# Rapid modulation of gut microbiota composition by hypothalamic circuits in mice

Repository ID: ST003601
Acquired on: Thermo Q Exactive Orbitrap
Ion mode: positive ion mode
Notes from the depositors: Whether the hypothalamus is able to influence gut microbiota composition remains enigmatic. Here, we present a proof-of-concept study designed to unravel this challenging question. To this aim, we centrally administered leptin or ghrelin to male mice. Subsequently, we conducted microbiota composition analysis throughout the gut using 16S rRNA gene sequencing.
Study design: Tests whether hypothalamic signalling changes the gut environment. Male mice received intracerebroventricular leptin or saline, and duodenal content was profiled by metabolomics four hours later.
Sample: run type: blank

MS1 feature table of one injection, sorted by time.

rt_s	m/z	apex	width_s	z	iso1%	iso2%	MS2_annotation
61	197.0007	1.0e6	13	-	-	-
61	109.0224	9.9e5	16	1	11	-
61	217.1045	9.2e5	13	-	-	-
61	98.5120	9.0e5	13	-	-	-
61	113.0709	9.0e5	13	-	-	-
61	102.0913	8.6e5	39	-	-	-
61	520.3326	8.5e5	13	1	22	-
61	239.1486	8.4e5	13	-	-	-
61	300.2013	8.2e5	13	-	-	-
61	131.0815	8.1e5	13	-	-	-
61	157.0971	7.6e5	13	-	-	-
61	181.9882	7.4e5	13	1	22	46
61	256.1751	7.2e5	13	-	-	-
61	84.0574	7.1e5	19	1	6	-
61	141.1022	6.7e5	13	-	-	-
61	287.8884	6.4e5	13	-	-	-
61	115.0866	6.0e5	13	-	-	-
61	564.3588	5.9e5	13	1	26	-
61	129.1022	5.6e5	13	-	-	-
61	154.9901	5.6e5	13	-	-	-
61	145.0971	4.8e5	13	-	-	-
61	171.1127	4.6e5	13	-	-	-
61	106.0862	4.5e5	13	-	-	-
61	102.0338	4.5e5	13	-	-	-
61	128.0818	4.4e5	13	-	-	-
61	159.1128	4.2e5	13	-	-	-
61	141.1134	4.2e5	16	-	-	-
61	67.0418	4.1e5	74	-	-	-
61	180.0218	3.9e5	13	-	-	-
61	119.0815	3.9e5	13	-	-	-
61	117.1022	3.9e5	13	-	-	-
61	143.0816	3.9e5	16	-	-	-
61	103.0865	3.8e5	13	-	-	-
61	109.5216	3.7e5	13	-	-	-
61	111.0917	3.4e5	13	-	-	-
64	74.0965	3.6e6	23	-	-	-
64	173.0784	7.6e5	16	-	-	-
64	83.0579	5.2e5	16	-	-	-
64	199.9752	5.2e5	80	-	-	-
64	83.0627	4.9e5	51	-	-	-
64	212.1492	3.7e5	13	-	-	-
67	136.0618	1.2e7	19	1	6	-	C5H6N5+
70	184.9330	7.5e5	23	-	-	-
70	186.9300	5.1e5	23	-	-	-
73	130.0612	9.7e5	19	1	4	-
73	174.1277	7.0e5	19	1	13	-
73	71.0605	6.4e5	13	-	-	-
73	212.0950	4.8e5	19	1	10	-
73	123.0855	3.5e5	19	-	-	-
77	158.0964	5.9e5	19	-	-	-	C11H12N+
80	197.0008	5.5e5	13	-	-	-
83	217.1046	1.1e6	13	-	-	-
86	173.0784	1.3e6	13	-	-	-
86	103.9551	8.7e5	65	-	-	-
86	239.1487	6.2e5	13	-	-	-
86	256.1752	6.1e5	13	-	-	-	C10H22O6 [M+NH4]+
86	151.0963	3.5e5	36	-	-	-
86	261.1307	3.3e5	13	-	-	-
90	344.2275	2.1e6	23	1	14	-	C14H34NO8+
90	300.2014	1.4e6	13	1	13	-	C12H30NO7+
93	83.0604	5.1e7	61	-	-	-
93	81.0448	1.4e7	39	-	-	-
93	388.2537	1.9e6	29	1	17	-
93	84.0574	4.3e5	29	-	-	-
103	139.0502	3.8e5	13	-	-	-
109	432.2800	1.2e6	32	1	18	-
109	83.0581	3.9e5	61	-	-	-
112	476.3064	9.9e5	29	1	25	4
119	520.3327	5.8e5	32	1	25	-
119	83.0577	3.7e5	58	-	-	-
125	123.0854	4.4e5	19	-	-	-
128	84.0638	2.4e6	13	-	-	-
135	144.9822	1.5e7	23	-	-	-
141	81.0448	1.4e7	39	-	-	-
141	130.1590	2.2e6	29	-	-	-
148	146.9803	9.7e6	45	-	-	-
148	123.0854	1.1e6	10	-	-	-
151	84.0574	4.7e5	68	-	-	-
154	144.9822	2.2e7	29	-	-	-
154	103.9551	7.6e5	23	-	-	-
164	83.0604	5.2e7	19	1	4	-
167	100.0757	2.1e6	91	-	-	-	C5H10NO+
183	81.0448	1.4e7	49	1	5	-
183	130.0863	2.0e6	42	-	-	-	C6H12NO2+
186	130.1590	2.9e6	58	-	-	-
190	64.0160	1.5e6	36	-	-	-
193	144.9822	1.6e7	23	-	-	-
196	74.0965	2.7e6	36	-	-	-
199	146.9803	7.4e6	42	-	-	-
199	103.9551	6.0e5	26	-	-	-
219	84.0574	4.6e5	36	-	-	-
225	83.0604	5.3e7	62	1	0	-
225	81.0448	1.4e7	58	-	-	-
225	95.0604	6.4e6	13	-	-	-	C5H7N2+
225	130.1590	4.4e6	13	1	8	-
225	79.9898	5.4e5	20	-	-	-
232	95.0605	4.7e6	13	-	-	-	C5H7N2+
232	122.0964	8.4e5	29	1	8	-	C8H12N+
248	83.0604	5.2e7	36	-	-	-
251	144.9822	1.3e7	13	-	-	-
261	84.0574	4.7e5	19	-	-	-
264	144.9822	1.6e7	39	-	-	-
264	146.9803	7.1e6	29	-	-	-
264	74.0965	2.9e6	84	-	-	-
264	130.0863	2.2e6	62	-	-	-	C6H12NO2+
264	64.0160	1.6e6	120	-	-	-
264	105.0423	1.5e6	97	-	-	-	C4H6N2Na+
264	116.0706	1.2e6	104	-	-	-	C5H10NO2+
264	82.0481	7.0e5	75	1	7	18
264	97.0760	3.4e5	62	-	-	-
268	83.0604	5.4e7	42	-	-	-
268	150.1277	4.2e5	16	-	-	-	C10H16N+
268	98.0600	3.8e5	188	-	-	-
268	139.0502	3.5e5	16	-	-	-
277	160.1331	1.0e6	13	1	9	-	C8H18NO2+
287	81.0448	1.5e7	29	-	-	-
310	81.0448	1.4e7	32	1	4	1
310	146.9803	5.6e6	16	-	-	-
316	110.0200	2.3e6	13	-	-	-
323	74.0965	2.1e6	16	-	-	-
323	88.0756	5.9e5	13	-	-	-
326	103.9551	4.4e5	62	-	-	-
329	144.9821	1.4e7	39	-	-	-
336	146.9803	6.4e6	26	-	-	-
336	74.0964	2.6e6	19	-	-	-
336	130.0863	2.2e6	232	-	-	-	C6H12NO2+
336	88.0757	6.5e5	52	-	-	-
339	83.0604	5.8e7	75	-	-	-
339	81.0448	1.6e7	62	1	4	-	C4H5N2+
339	95.0604	7.0e6	171	1	6	-	C5H7N2+
339	130.1590	2.1e6	68	-	-	-
339	116.0706	1.1e6	216	-	-	-	C5H10NO2+
339	108.0682	6.4e5	290	-	-	-
339	84.0574	4.6e5	26	-	-	-
355	102.1277	9.9e5	19	1	6	-	C6H16N+
355	103.9551	4.6e5	23	-	-	-
358	146.9803	6.6e6	23	-	-	-
371	102.0913	4.4e5	288	-	-	-
375	74.0601	9.7e5	26	-	-	-
375	116.1070	5.7e5	33	1	8	-
378	84.0637	4.0e6	42	-	-	-
378	130.0611	3.5e5	300	-	-	-	C4H8N3O2+
381	130.1590	2.3e6	19	-	-	-
381	84.0574	8.0e5	33	-	-	-
381	123.0552	6.2e5	39	1	7	-	C6H7N2O+
381	67.0418	3.3e5	152	-	-	-
384	84.0807	2.5e6	23	-	-	-
384	83.0578	7.7e5	29	-	-	-
391	74.0601	1.8e6	16	1	10	-
391	199.9752	6.3e5	109	-	-	-
391	184.9856	4.4e5	209	-	-	-
391	83.0803	3.4e5	32	-	-	-
394	81.0448	1.6e7	25	-	-	-
394	146.9803	7.3e6	48	-	-	-
394	213.9828	1.3e6	200	1	6	29
394	172.9563	1.2e6	200	1	5	32
394	138.9953	7.0e5	55	-	-	-
400	84.0637	5.7e6	32	-	-	-
400	105.0423	2.5e6	45	-	-	-
400	84.0574	9.6e5	25	-	-	-
404	74.0601	3.2e7	25	1	0	-
404	102.0913	8.3e5	83	1	6	-
407	74.0601	3.1e7	13	1	0	-
407	111.0202	3.3e5	132	-	-	-
410	83.0603	1.2e8	25	-	-	-
410	84.0807	3.8e6	32	-	-	-
410	60.0447	1.9e6	48	-	-	-
410	88.0756	7.7e5	32	-	-	-
413	64.0160	2.8e6	48	-	-	-
426	83.0604	1.3e8	19	1	5	-
426	110.0200	6.5e6	80	-	-	-
426	95.0603	6.5e6	19	-	-	-	C5H7N2+
426	82.0481	7.7e5	48	-	-	-
426	89.5065	5.1e5	148	-	-	-
429	74.0601	7.7e7	13	1	0	-
429	130.1590	3.0e6	35	-	-	-
429	75.0634	2.6e6	16	1	7	-
429	60.0447	2.1e6	93	1	4	-
429	84.0574	1.1e6	29	-	-	-
429	110.5217	6.4e5	128	-	-	-
429	123.0552	5.6e5	35	-	-	-	C6H7N2O+
429	130.1087	5.3e5	139	-	-	-
429	109.0224	4.5e5	145	-	-	-
432	74.0601	6.2e7	19	1	0	-
432	84.0807	3.8e6	19	1	7	-
432	98.5120	3.4e5	135	-	-	-
439	88.0757	9.0e5	29	-	-	-
442	100.0756	5.5e6	83	-	-	-	C5H10NO+
442	94.0525	4.5e5	142	-	-	-
442	83.0403	3.3e5	19	-	-	-
445	83.0603	1.1e8	13	-	-	-
445	81.0448	1.5e7	29	-	-	-
448	95.0604	6.8e6	23	-	-	-	C5H7N2+
448	110.0200	6.2e6	71	-	-	-
448	74.0965	3.4e6	29	-	-	-
448	84.0807	3.1e6	29	-	-	-
448	64.0160	2.9e6	35	-	-	-
448	123.0552	7.0e5	19	-	-	-	C6H7N2O+
455	81.0448	1.5e7	10	-	-	-
461	74.0965	3.7e6	26	-	-	-
461	130.1087	1.8e6	19	1	4	-
461	88.0757	8.8e5	22	-	-	-
461	142.0499	5.1e5	13	-	-	-
461	73.0760	3.4e5	13	-	-	-
464	100.0757	5.8e6	42	-	-	-	C5H10NO+
464	130.1590	2.2e6	26	-	-	-
464	123.0552	8.4e5	74	1	8	-	C6H7N2O+
464	83.0402	3.3e5	32	-	-	-
468	83.0604	1.1e8	32	-	-	-
468	64.0160	4.0e6	22	-	-	-
468	105.0423	3.5e6	64	-	-	-	C4H6N2Na+
468	84.0574	1.0e6	51	1	7	-
468	224.0115	1.0e6	167	1	7	-
468	102.0913	5.9e5	16	-	-	-
468	167.0128	5.6e5	213	-	-	-
468	318.8862	3.9e5	151	-	-	-
471	74.0965	4.6e6	16	-	-	-
471	87.0552	6.1e5	106	-	-	-
471	94.0525	5.0e5	35	-	-	-
474	76.0757	1.3e6	10	-	-	-
474	141.9581	6.7e5	180	1	3	-
474	150.1124	4.9e5	13	-	-	-
474	154.9901	4.0e5	193	-	-	-
474	148.0967	3.8e5	16	-	-	-
490	182.9851	1.1e7	200	1	4	-
490	74.0965	4.7e6	23	-	-	-
490	130.1590	1.8e6	36	-	-	-
490	120.1019	1.7e6	23	-	-	-
490	87.0553	1.5e6	23	1	4	-
490	75.0553	1.5e6	42	-	-	-
490	89.0709	1.4e6	23	-	-	-	C3H9N2O+
490	197.0008	1.3e6	194	1	6	-
490	131.0815	1.2e6	26	-	-	-
490	101.0709	1.0e6	23	-	-	-
490	138.9953	9.2e5	135	1	4	-
490	119.0815	8.3e5	23	-	-	-
490	115.0866	7.7e5	52	-	-	-
490	145.0971	7.5e5	26	-	-	-
490	92.0706	7.4e5	42	-	-	-
490	180.9897	7.4e5	180	-	-	-
490	117.0658	7.3e5	26	-	-	-
490	136.0968	6.5e5	26	-	-	-	C5H14NO3+
490	133.0971	6.1e5	23	-	-	-
490	117.1022	5.5e5	23	-	-	-
490	159.1127	4.9e5	26	-	-	-
490	150.1124	4.8e5	23	-	-	-
490	116.0818	3.9e5	48	-	-	-
490	146.0923	3.8e5	23	-	-	-
490	140.0818	3.4e5	65	-	-	-
490	142.0975	3.4e5	23	-	-	-
493	83.0604	9.9e7	36	1	4	-
493	132.1019	1.9e6	80	1	7	-	C6H14NO2+
493	130.1087	1.1e6	48	-	-	-
493	86.0600	1.0e6	548	-	-	-	C4H8NO+
493	84.0574	8.9e5	26	-	-	-
500	144.9821	2.6e7	138	-	-	-
500	81.0448	1.8e7	23	-	-	-
500	146.9803	1.2e7	64	-	-	-
500	74.0965	6.4e6	23	-	-	-
500	76.0757	2.2e6	26	-	-	-
500	127.0866	1.2e6	26	1	6	-	C6H11N2O+
500	90.0913	1.2e6	42	1	5	-	C4H12NO+
500	106.0862	1.1e6	26	-	-	-
500	103.9551	9.4e5	148	-	-	-
500	113.0709	9.1e5	48	-	-	-	C5H9N2O+
500	104.0706	8.4e5	68	-	-	-
500	103.0866	7.4e5	23	-	-	-	C4H11N2O+
500	157.0971	7.1e5	26	-	-	-
500	118.0862	7.0e5	84	-	-	-
500	141.1022	6.8e5	19	-	-	-
500	62.0603	6.4e5	26	-	-	-
500	129.1022	6.4e5	26	-	-	-
500	104.1070	6.3e5	48	1	4	-	C5H14NO+
500	128.0818	6.1e5	48	-	-	-
500	134.0811	4.8e5	52	-	-	-
500	143.0815	4.8e5	29	-	-	-
500	97.0760	4.6e5	61	-	-	-
500	130.0975	4.6e5	26	-	-	-
500	171.1127	4.1e5	19	-	-	-
500	69.0449	4.0e5	55	-	-	-
500	112.0869	3.8e5	23	-	-	-
500	60.0811	3.5e5	90	-	-	-
500	111.0917	3.5e5	23	-	-	-
500	125.0710	3.3e5	93	1	14	-
500	122.0713	3.3e5	65	-	-	-
503	64.0160	4.0e6	45	1	3	-
503	88.0757	1.2e6	103	-	-	-	C4H10NO+
506	100.0757	5.6e6	23	-	-	-	C5H10NO+
506	96.0637	5.0e5	206	-	-	-
513	141.1134	1.9e6	29	-	-	-
519	95.0604	7.7e6	23	-	-	-	C5H7N2+
519	84.0574	6.8e5	110	-	-	-
519	83.0583	5.1e5	13	-	-	-
519	126.0662	3.4e5	81	-	-	-
522	84.0637	4.1e6	19	-	-	-
526	100.0757	5.4e6	19	-	-	-	C5H10NO+
526	94.0526	5.3e5	110	-	-	-
526	83.0636	3.7e5	35	-	-	-
526	114.0662	3.4e5	61	-	-	-
529	141.1135	3.9e6	22	-	-	-
538	146.1176	1.6e6	13	1	8	-	C7H16NO2+
542	81.0448	1.8e7	55	-	-	-	C4H5N2+
542	64.0160	4.2e6	29	-	-	-
542	84.0637	3.7e6	32	-	-	-
542	130.1088	6.6e5	13	-	-	-
548	110.0201	2.2e6	16	-	-	-
551	60.0640	1.5e6	13	-	-	-
551	60.0577	5.1e5	13	-	-	-
558	64.0160	4.4e6	13	-	-	-
561	141.1135	4.9e6	16	-	-	-
561	87.0553	6.9e5	62	-	-	-
561	75.0554	4.3e5	97	-	-	-
564	146.0924	9.8e5	13	1	6	-
564	79.9898	4.4e5	29	-	-	-
568	118.0862	8.0e5	29	-	-	-
568	127.0726	5.9e5	16	-	-	-
574	110.0200	1.8e6	55	-	-	-
577	144.9821	9.4e6	42	-	-	-
577	100.0756	6.6e6	16	1	5	-	C5H10NO+
577	141.1134	6.0e6	16	-	-	-
577	105.0423	4.5e6	29	-	-	-
577	146.9803	4.2e6	42	-	-	-
577	74.0965	3.5e6	19	-	-	-
577	130.1590	1.5e6	23	-	-	-
577	88.0756	1.1e6	13	-	-	-
577	82.0481	8.3e5	36	-	-	-
577	90.0549	5.1e5	332	-	-	-
577	88.0393	5.0e5	62	-	-	-
577	154.0722	4.8e5	13	-	-	-
577	96.0637	4.4e5	36	-	-	-
581	64.0160	5.5e6	55	-	-	-
581	116.0818	4.5e5	26	-	-	-
584	100.0757	5.8e6	23	1	6	-	C5H10NO+
584	84.0638	3.3e6	19	-	-	-
584	74.0965	3.2e6	13	-	-	-
584	88.0505	4.3e5	13	-	-	-
590	120.1019	5.1e5	32	1	9	-
594	146.9803	3.7e6	29	-	-	-
594	74.0965	3.5e6	26	-	-	-
594	130.1590	1.3e6	16	-	-	-
594	88.0757	1.1e6	29	-	-	-
594	130.0611	5.0e5	19	-	-	-	C4H8N3O2+
594	139.0502	3.7e5	45	-	-	-
597	83.0604	6.8e7	23	-	-	-
597	105.0423	5.0e6	29	-	-	-	C4H6N2Na+
597	96.0637	4.6e5	32	-	-	-
603	79.9898	4.4e5	13	-	-	-
607	81.0448	1.9e7	32	-	-	-	C4H5N2+
607	144.9821	8.3e6	87	-	-	-
607	212.0950	1.4e6	29	1	7	4	C7H18NO4S+
607	145.1083	1.3e6	16	-	-	-
607	130.1590	1.2e6	13	-	-	-
607	129.0771	7.2e5	13	-	-	-
607	108.0682	5.7e5	13	-	-	-
607	94.0525	4.8e5	16	-	-	-
613	60.0559	2.5e6	13	-	-	-
616	141.1135	9.6e6	65	1	7	-
616	106.0862	3.7e5	13	-	-	-	C4H11NO2 [M+H]+
619	74.0964	4.8e6	16	-	-	-
619	107.9668	3.7e5	48	-	-	-
623	105.0423	5.0e6	19	-	-	-	C4H6N2Na+
623	79.9897	1.7e6	10	1	6	10
623	88.0757	1.0e6	16	-	-	-
623	108.0682	6.2e5	16	-	-	-
623	67.0418	4.8e5	242	-	-	-
626	83.0604	6.1e7	36	-	-	-
626	95.0604	8.5e6	117	-	-	-	C5H7N2+
626	82.0481	9.3e5	26	1	3	-
626	94.0525	5.7e5	26	1	11	-
629	123.9407	4.2e5	19	-	-	-
629	139.9146	3.6e5	13	-	-	-
636	67.0418	4.8e5	23	-	-	-
639	84.0638	2.7e6	23	-	-	-
639	82.0482	8.7e5	13	-	-	-
642	64.0160	4.5e6	16	-	-	-
642	130.1590	1.6e6	84	-	-	-
642	88.0757	1.1e6	23	-	-	-
645	74.0965	5.9e6	16	1	5	-
645	83.0579	3.9e5	45	-	-	-
658	105.0423	5.1e6	32	-	-	-
661	81.0449	1.6e7	13	-	-	-
661	67.0418	4.5e5	13	-	-	-
665	83.0604	6.2e7	45	1	5	-
665	64.0160	7.8e6	29	-	-	-
665	74.0965	5.6e6	55	-	-	-
665	88.0757	1.1e6	22	-	-	-	C4H10NO+
665	107.9668	7.9e5	68	-	-	-
665	94.0526	5.4e5	39	-	-	-
668	81.0448	2.0e7	42	-	-	-
668	79.0291	6.8e5	74	-	-	-
671	64.0160	8.8e6	19	-	-	-
674	108.0682	6.2e5	32	-	-	-
681	82.0481	8.4e5	13	-	-	-
681	94.0526	5.1e5	10	-	-	-
690	64.0160	9.4e6	45	-	-	-
690	94.0526	5.2e5	86	-	-	-
690	96.0637	4.9e5	148	-	-	-
690	83.0630	4.2e5	48	-	-	-
694	83.0604	5.8e7	16	-	-	-
697	64.0160	6.8e6	13	-	-	-
